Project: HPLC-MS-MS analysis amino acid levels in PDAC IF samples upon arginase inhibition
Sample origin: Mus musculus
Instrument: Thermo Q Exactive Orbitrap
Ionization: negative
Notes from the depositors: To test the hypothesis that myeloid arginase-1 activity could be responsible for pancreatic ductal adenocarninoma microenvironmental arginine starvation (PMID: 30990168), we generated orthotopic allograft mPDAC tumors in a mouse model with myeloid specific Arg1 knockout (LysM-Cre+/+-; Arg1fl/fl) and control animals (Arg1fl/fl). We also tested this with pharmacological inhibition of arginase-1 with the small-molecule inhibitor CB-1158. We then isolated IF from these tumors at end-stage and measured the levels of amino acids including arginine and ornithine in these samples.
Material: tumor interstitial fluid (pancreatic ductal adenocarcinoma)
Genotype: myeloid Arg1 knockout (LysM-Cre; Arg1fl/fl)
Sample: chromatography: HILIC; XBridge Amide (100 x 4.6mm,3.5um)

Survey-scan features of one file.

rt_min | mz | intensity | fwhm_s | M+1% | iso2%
8.08 | 295.084 | 8.0e4 | 11 | - | -
8.08 | 411.993 | 7.0e4 | 13 | - | -
8.08 | 203.093 | 5.6e4 | 13 | - | -
8.11 | 306.086 | 6.6e5 | 10 | 11 | -
8.11 | 124.024 | 3.0e5 | 13 | - | -
8.11 | 123.972 | 2.9e5 | 4 | - | -
8.11 | 298.024 | 2.6e5 | 11 | - | -
8.11 | 297.046 | 2.2e5 | 8 | - | -
8.11 | 114.052 | 1.9e5 | 7 | - | -
8.11 | 125.900 | 1.4e5 | 13 | - | -
8.11 | 189.041 | 8.5e4 | 7 | - | -
8.11 | 167.878 | 8.0e4 | 31 | - | -
8.11 | 116.935 | 7.1e4 | 9 | - | -
8.11 | 370.058 | 6.3e4 | 6 | - | -
8.11 | 279.036 | 6.0e4 | 10 | - | -
8.11 | 157.062 | 6.0e4 | 14 | - | -
8.11 | 139.051 | 5.7e4 | 47 | - | -
8.11 | 94.991 | 5.1e4 | 23 | - | -
8.13 | 311.062 | 5.0e5 | 6 | - | -
8.13 | 316.035 | 4.8e5 | 10 | - | -
8.13 | 89.035 | 3.2e5 | 11 | - | -
8.13 | 325.095 | 3.1e5 | 7 | - | -
8.13 | 281.051 | 3.0e5 | 10 | - | -
8.13 | 123.969 | 2.7e5 | 10 | - | -
8.13 | 317.109 | 2.5e5 | 7 | - | -
8.13 | 209.067 | 1.9e5 | 14 | - | -
8.13 | 263.041 | 1.6e5 | 11 | - | -
8.13 | 351.057 | 1.4e5 | 6 | - | -
8.13 | 367.052 | 1.2e5 | 11 | - | -
8.13 | 345.104 | 1.0e5 | 7 | - | -
8.13 | 115.053 | 9.9e4 | 11 | - | -
8.13 | 169.877 | 8.4e4 | 27 | - | -
8.13 | 323.079 | 8.0e4 | 17 | - | -
8.13 | 280.067 | 7.2e4 | 20 | - | -
8.13 | 125.014 | 4.5e4 | 11 | - | -
8.16 | 327.057 | 6.7e5 | 7 | 16 | -
8.16 | 159.030 | 5.0e5 | 10 | - | -
8.16 | 89.001 | 4.5e5 | 11 | - | -
8.16 | 226.012 | 3.8e5 | 10 | - | -
8.16 | 123.902 | 3.5e5 | 14 | - | -
